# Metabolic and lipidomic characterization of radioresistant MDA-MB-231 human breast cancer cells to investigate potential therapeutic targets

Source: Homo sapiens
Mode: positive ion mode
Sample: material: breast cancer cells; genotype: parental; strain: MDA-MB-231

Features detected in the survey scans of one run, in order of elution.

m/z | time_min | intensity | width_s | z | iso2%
1169.4 | 1.17 | 2.2e4 | 6 | - | -
730.6 | 1.17 | 1.9e4 | 3 | - | -
599.1 | 1.17 | 1.7e4 | 2 | - | -
1008.9 | 1.18 | 3.3e4 | 1 | - | -
594.0 | 1.18 | 2.7e4 | 5 | - | -
830.7 | 1.18 | 2.1e4 | 1 | - | -
834.7 | 1.18 | 2.0e4 | 5 | - | -
704.5 | 1.18 | 2.0e4 | 3 | 1 | -
680.3 | 1.18 | 1.8e4 | 2 | - | -
615.3 | 1.18 | 1.8e4 | 3 | - | -
836.5 | 1.18 | 1.8e4 | 5 | 1 | -
610.5 | 1.18 | 2.7e4 | 3 | - | -
735.5 | 1.18 | 2.3e4 | 6 | - | -
1073.2 | 1.18 | 2.0e4 | 1 | - | -
562.4 | 1.18 | 1.8e4 | 1 | - | -
735.7 | 1.18 | 1.8e4 | 1 | - | -
790.4 | 1.18 | 2.4e4 | 3 | - | -
1042.2 | 1.18 | 2.2e4 | 8 | - | -
522.6 | 1.18 | 1.8e4 | 8 | - | -
782.7 | 1.18 | 3.5e4 | 2 | - | -
817.0 | 1.18 | 3.0e4 | 27 | - | -
822.3 | 1.18 | 2.8e4 | 3 | - | -
809.4 | 1.18 | 2.1e4 | 6 | - | -
1033.9 | 1.18 | 1.9e4 | 10 | - | -
1055.4 | 1.18 | 1.8e4 | 4 | 1 | -
780.5 | 1.18 | 1.8e4 | 4 | - | -
759.2 | 1.18 | 3.8e4 | 7 | - | -
762.6 | 1.18 | 3.6e4 | 5 | - | -
796.6 | 1.18 | 2.6e4 | 4 | - | -
685.1 | 1.18 | 2.2e4 | 6 | - | -
813.4 | 1.18 | 2.0e4 | 6 | - | -
592.3 | 1.18 | 2.0e4 | 3 | - | -
565.2 | 1.18 | 1.9e4 | 7 | - | -
685.0 | 1.18 | 1.9e4 | 2 | - | -
757.9 | 1.18 | 1.8e4 | 1 | - | -
1044.7 | 1.18 | 1.7e4 | 3 | - | -
693.4 | 1.18 | 1.7e4 | 3 | - | -
799.8 | 1.19 | 2.7e4 | 3 | - | -
772.7 | 1.19 | 2.3e4 | 6 | - | -
670.7 | 1.19 | 2.0e4 | 1 | - | -
612.5 | 1.19 | 2.0e4 | 1 | - | -
612.9 | 1.19 | 1.9e4 | 4 | - | -
614.6 | 1.19 | 1.8e4 | 1 | - | -
537.2 | 1.19 | 1.8e4 | 8 | - | -
686.0 | 1.19 | 1.8e4 | 4 | - | -
504.6 | 1.19 | 1.8e4 | 4 | - | -
563.6 | 1.19 | 3.2e4 | 1 | - | -
561.2 | 1.19 | 2.4e4 | 4 | - | -
625.1 | 1.19 | 1.9e4 | 15 | - | -
642.1 | 1.19 | 1.7e4 | 5 | - | -
578.5 | 1.19 | 3.5e4 | 3 | - | -
576.7 | 1.19 | 2.8e4 | 7 | - | -
609.3 | 1.19 | 2.2e4 | 4 | - | -
579.8 | 1.19 | 2.2e4 | 4 | - | -
612.0 | 1.19 | 2.2e4 | 3 | - | -
986.3 | 1.19 | 2.2e4 | 8 | - | -
897.0 | 1.19 | 2.0e4 | 3 | - | -
794.4 | 1.19 | 2.0e4 | 6 | - | -
623.5 | 1.19 | 1.8e4 | 4 | - | -
718.5 | 1.19 | 3.0e4 | 10 | - | -
798.5 | 1.19 | 2.7e4 | 6 | - | -
774.7 | 1.19 | 2.6e4 | 11 | - | -
790.8 | 1.19 | 2.6e4 | 6 | 1 | -
799.1 | 1.19 | 2.4e4 | 6 | - | -
611.9 | 1.19 | 2.2e4 | 7 | - | -
744.5 | 1.19 | 2.2e4 | 10 | - | -
792.5 | 1.19 | 2.1e4 | 6 | 1 | -
810.1 | 1.19 | 2.1e4 | 3 | - | -
676.2 | 1.19 | 1.8e4 | 1 | - | -
1042.5 | 1.19 | 1.8e4 | 3 | - | -
688.1 | 1.19 | 1.8e4 | 4 | 1 | -
533.3 | 1.19 | 1.7e4 | 5 | - | -
733.5 | 1.20 | 3.6e4 | 5 | - | -
759.8 | 1.20 | 3.3e4 | 6 | - | -
784.3 | 1.20 | 3.2e4 | 1 | - | -
796.1 | 1.20 | 2.4e4 | 4 | - | -
1027.5 | 1.20 | 1.8e4 | 1 | - | -
720.7 | 1.20 | 3.7e4 | 3 | - | -
1034.5 | 1.20 | 2.6e4 | 15 | - | -
734.7 | 1.20 | 3.1e4 | 3 | - | -
792.3 | 1.20 | 2.1e4 | 6 | - | -
522.6 | 1.20 | 1.9e4 | 2 | - | -
747.4 | 1.20 | 1.9e4 | 6 | - | -
1070.7 | 1.20 | 1.8e4 | 3 | - | -
747.0 | 1.20 | 1.7e4 | 1 | - | -
562.7 | 1.20 | 2.5e4 | 1 | - | -
834.9 | 1.20 | 2.4e4 | 3 | 1 | -
894.8 | 1.20 | 2.1e4 | 5 | - | -
480.7 | 1.20 | 2.0e4 | 4 | - | -
778.3 | 1.20 | 1.8e4 | 2 | - | -
680.6 | 1.20 | 1.8e4 | 1 | - | -
719.4 | 1.20 | 1.7e4 | 4 | - | -
631.0 | 1.20 | 1.7e4 | 3 | - | -
721.4 | 1.20 | 2.5e4 | 5 | 1 | -
719.8 | 1.20 | 2.3e4 | 3 | - | -
593.2 | 1.20 | 2.3e4 | 5 | - | -
776.5 | 1.20 | 2.2e4 | 1 | - | -
825.3 | 1.20 | 1.9e4 | 5 | - | -
627.6 | 1.20 | 1.9e4 | 2 | - | -
1009.9 | 1.21 | 3.4e4 | 6 | - | -
